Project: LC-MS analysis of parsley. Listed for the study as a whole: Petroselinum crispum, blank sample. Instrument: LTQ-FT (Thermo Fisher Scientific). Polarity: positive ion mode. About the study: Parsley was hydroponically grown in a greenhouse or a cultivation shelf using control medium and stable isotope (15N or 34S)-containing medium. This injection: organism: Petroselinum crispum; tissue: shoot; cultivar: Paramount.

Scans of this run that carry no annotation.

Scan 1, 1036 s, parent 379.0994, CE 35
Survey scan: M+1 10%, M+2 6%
[181.0643, 649] [188.9878, 85] [203.1079, 127] [287.9772, 77] [290.1423, 63] [317.0741, 92] [318.8011, 92] [333.3513, 120] [343.3516, 92] [359.1673, 92] [361.1845, 999]

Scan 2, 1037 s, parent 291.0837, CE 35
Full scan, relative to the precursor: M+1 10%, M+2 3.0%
[147.0081, 44] [186.9212, 42] [193.0487, 165] [205.9319, 49] [210.0655, 93] [222.9680, 71] [229.0671, 235] [231.0659, 164] [232.7752, 42] [244.0858, 581] [245.1281, 411] [249.9577, 44] [254.9857, 230] [272.9988, 999] [274.2138, 57] [282.7021, 47]

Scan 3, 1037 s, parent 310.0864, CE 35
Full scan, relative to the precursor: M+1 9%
[163.9919, 262] [180.9334, 999] [235.0989, 159] [292.0407, 86]

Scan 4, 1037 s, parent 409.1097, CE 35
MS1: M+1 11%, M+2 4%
[275.1154, 64] [319.1686, 49] [363.1355, 208] [364.9888, 43] [391.0321, 999]

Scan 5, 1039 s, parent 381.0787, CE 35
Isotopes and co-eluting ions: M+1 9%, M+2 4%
[129.9868, 96] [201.0026, 295] [219.0122, 379] [247.1820, 86] [291.0016, 90] [319.1515, 230] [336.9874, 197] [345.0855, 153] [363.0532, 999]

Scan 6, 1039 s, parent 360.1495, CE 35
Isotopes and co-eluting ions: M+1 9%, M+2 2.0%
[255.0680, 54] [288.9836, 91] [306.9669, 116] [324.9227, 999] [341.8448, 172] [342.9315, 938]

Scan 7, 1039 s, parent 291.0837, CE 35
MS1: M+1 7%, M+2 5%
[127.9610, 51] [192.9631, 113] [205.0084, 82] [210.1674, 69] [228.9672, 126] [244.1539, 943] [245.0886, 689] [249.9546, 138] [255.0950, 157] [263.1843, 75] [273.1119, 999]

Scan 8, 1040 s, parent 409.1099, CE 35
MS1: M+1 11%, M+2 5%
[247.0049, 131] [261.1962, 64] [280.9382, 85] [302.8170, 68] [304.3493, 154] [304.9693, 120] [319.1191, 143] [321.1051, 51] [345.0711, 68] [363.0835, 423] [364.9381, 125] [391.0269, 999]

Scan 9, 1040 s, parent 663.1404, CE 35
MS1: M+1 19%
[395.8798, 71] [455.0932, 999] [479.0300, 53] [491.5294, 89] [496.8766, 67] [501.3279, 72] [531.1222, 98] [555.0941, 49] [559.8719, 76] [563.3398, 44] [567.9152, 53]

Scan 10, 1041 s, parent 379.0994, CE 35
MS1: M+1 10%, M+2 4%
[129.9809, 94] [201.0135, 285] [218.9851, 344] [246.9212, 41] [291.0218, 71] [319.1547, 159] [334.1632, 42] [335.1772, 114] [337.1170, 61] [345.0269, 70] [363.1002, 999]

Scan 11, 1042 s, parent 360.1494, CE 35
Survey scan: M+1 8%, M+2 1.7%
[269.9021, 48] [277.0781, 45] [289.0496, 142] [292.8380, 60] [299.9222, 113] [306.7983, 66] [324.3615, 194] [325.0488, 999] [342.2286, 52] [342.8839, 970]

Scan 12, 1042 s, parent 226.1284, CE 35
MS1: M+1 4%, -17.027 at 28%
[162.8311, 116] [208.9882, 999]

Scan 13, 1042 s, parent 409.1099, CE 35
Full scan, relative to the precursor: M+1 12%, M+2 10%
[261.1988, 74] [275.2471, 51] [321.0779, 153] [327.0094, 49] [363.0106, 388] [373.1805, 65] [391.0768, 999]

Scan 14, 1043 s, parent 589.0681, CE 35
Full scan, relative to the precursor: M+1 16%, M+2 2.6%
[276.9666, 50] [306.9607, 184] [366.9636, 239] [390.9819, 149] [396.1537, 120] [397.0194, 330] [409.1451, 429] [427.0535, 999] [570.4855, 81] [571.1870, 94]

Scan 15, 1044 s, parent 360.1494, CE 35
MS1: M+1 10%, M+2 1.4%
[272.1264, 61] [289.0762, 87] [324.7829, 947] [342.8579, 999]

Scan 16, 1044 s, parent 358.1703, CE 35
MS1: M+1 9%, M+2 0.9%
[178.8292, 45] [294.9432, 969] [339.3890, 60] [340.6702, 999]

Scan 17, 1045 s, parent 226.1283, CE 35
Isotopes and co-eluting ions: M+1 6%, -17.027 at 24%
[162.9206, 103] [190.9101, 43] [208.7981, 999]

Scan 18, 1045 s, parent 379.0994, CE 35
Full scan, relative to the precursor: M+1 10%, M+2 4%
[336.0478, 999] [361.8257, 130]

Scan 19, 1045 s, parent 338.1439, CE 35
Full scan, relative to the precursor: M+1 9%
[130.0275, 999] [175.0621, 102] [176.0484, 93] [191.2311, 59] [208.8956, 92] [250.0959, 143] [250.7891, 47] [291.9656, 796] [325.7053, 46]

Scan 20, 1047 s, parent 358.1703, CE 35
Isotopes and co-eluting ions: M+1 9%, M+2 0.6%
[208.8815, 109] [258.9019, 191] [295.0219, 999] [340.3232, 336] [340.9571, 467]

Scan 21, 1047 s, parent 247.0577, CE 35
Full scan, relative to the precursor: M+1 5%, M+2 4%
[171.9121, 165] [173.1148, 66] [185.1355, 47] [201.0064, 187] [211.0701, 42] [229.0129, 999] [232.1873, 113]

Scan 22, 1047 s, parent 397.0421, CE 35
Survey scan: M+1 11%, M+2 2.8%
[248.9984, 362] [261.0508, 427] [262.9833, 541] [272.9603, 117] [280.9524, 440] [289.0649, 59] [307.0083, 999] [308.9148, 130] [333.1076, 47] [335.1454, 653] [351.1311, 491] [360.9921, 51] [379.1023, 704]

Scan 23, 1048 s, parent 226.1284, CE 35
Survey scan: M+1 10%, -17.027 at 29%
[162.8541, 117] [190.8818, 48] [208.1823, 199] [208.9351, 999]

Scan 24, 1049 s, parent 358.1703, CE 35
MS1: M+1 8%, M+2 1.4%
[208.8751, 86] [229.1917, 43] [258.9065, 255] [294.2167, 69] [294.9248, 999]

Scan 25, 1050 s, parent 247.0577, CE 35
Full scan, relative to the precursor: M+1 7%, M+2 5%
[171.9663, 111] [186.9946, 50] [200.9868, 185] [211.0966, 102] [216.8282, 63] [228.2852, 329] [228.9878, 999] [229.8939, 46] [232.0190, 188]

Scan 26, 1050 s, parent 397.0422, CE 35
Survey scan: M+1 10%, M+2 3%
[234.2006, 43] [248.9638, 414] [261.0196, 428] [263.0244, 669] [273.0010, 141] [280.9544, 405] [289.1376, 70] [291.0742, 48] [306.9835, 999] [308.8937, 135] [335.1301, 646] [337.0281, 45] [351.0607, 495] [360.9339, 67] [378.9881, 904]

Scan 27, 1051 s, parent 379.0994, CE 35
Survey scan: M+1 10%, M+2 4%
[287.0711, 41] [334.2754, 46] [336.0551, 999] [361.4190, 63] [362.3876, 68]

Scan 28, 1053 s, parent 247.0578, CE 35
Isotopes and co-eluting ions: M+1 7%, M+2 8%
[166.8152, 53] [172.0194, 214] [173.1003, 50] [201.0178, 223] [202.9534, 65] [205.1357, 46] [228.1786, 185] [228.9770, 999] [231.9867, 196]

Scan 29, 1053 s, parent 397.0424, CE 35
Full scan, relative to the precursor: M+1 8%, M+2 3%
[234.1984, 46] [249.0074, 486] [260.9164, 501] [262.8748, 701] [272.9655, 123] [278.8848, 52] [281.0074, 481] [289.1030, 93] [306.8857, 995] [307.9899, 60] [309.0820, 105] [332.9218, 57] [335.1511, 740] [351.0872, 475] [379.0182, 999]

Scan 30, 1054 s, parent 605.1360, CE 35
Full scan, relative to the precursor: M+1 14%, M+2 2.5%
[326.9481, 52] [397.1298, 999] [587.0945, 57]

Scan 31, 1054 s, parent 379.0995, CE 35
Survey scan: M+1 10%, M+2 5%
[129.9837, 69] [302.1201, 47] [319.8464, 42] [334.0995, 67] [335.9935, 999] [361.4277, 46] [362.2096, 63] [370.4258, 82]

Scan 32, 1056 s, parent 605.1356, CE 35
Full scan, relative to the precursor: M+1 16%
[397.1964, 999] [572.9504, 59]

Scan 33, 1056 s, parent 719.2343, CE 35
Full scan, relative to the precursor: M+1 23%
[397.0004, 282] [556.7986, 234] [574.9008, 171] [615.0153, 999] [698.7745, 378]

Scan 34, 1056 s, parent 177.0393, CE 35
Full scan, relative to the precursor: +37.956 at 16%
[128.9987, 71] [140.9037, 999] [158.8766, 50]

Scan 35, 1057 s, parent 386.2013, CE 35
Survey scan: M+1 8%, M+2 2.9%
[181.8620, 673] [258.8598, 320] [285.2418, 620] [295.2206, 561] [297.9833, 999] [340.1489, 763] [345.1718, 370] [365.8350, 396] [367.0003, 219]

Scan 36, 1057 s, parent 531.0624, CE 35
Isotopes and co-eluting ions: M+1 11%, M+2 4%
[277.1204, 110] [280.1692, 48] [306.7726, 187] [308.9773, 95] [336.9924, 71] [361.1251, 63] [369.0665, 168] [397.0463, 999]

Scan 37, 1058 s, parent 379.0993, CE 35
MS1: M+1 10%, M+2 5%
[113.1507, 58] [180.9562, 175] [230.9113, 100] [239.2823, 52] [242.8914, 76] [247.0486, 63] [291.1724, 58] [306.2526, 58] [319.1370, 88] [333.0137, 435] [357.8026, 93] [359.0322, 130] [361.0060, 999] [365.6769, 76]

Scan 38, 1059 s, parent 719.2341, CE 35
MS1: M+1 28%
[542.9130, 567] [587.3399, 470] [614.8845, 999] [621.3051, 713] [658.6835, 616]

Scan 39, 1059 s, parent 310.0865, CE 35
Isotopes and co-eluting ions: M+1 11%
[163.9002, 256] [180.9677, 999] [235.0533, 180] [292.1860, 63]

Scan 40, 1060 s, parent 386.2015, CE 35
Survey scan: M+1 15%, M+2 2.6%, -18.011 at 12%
[176.9404, 278] [191.1810, 196] [208.9226, 280] [289.9388, 196] [323.1199, 216] [340.3187, 708] [345.0220, 401] [368.1195, 999]
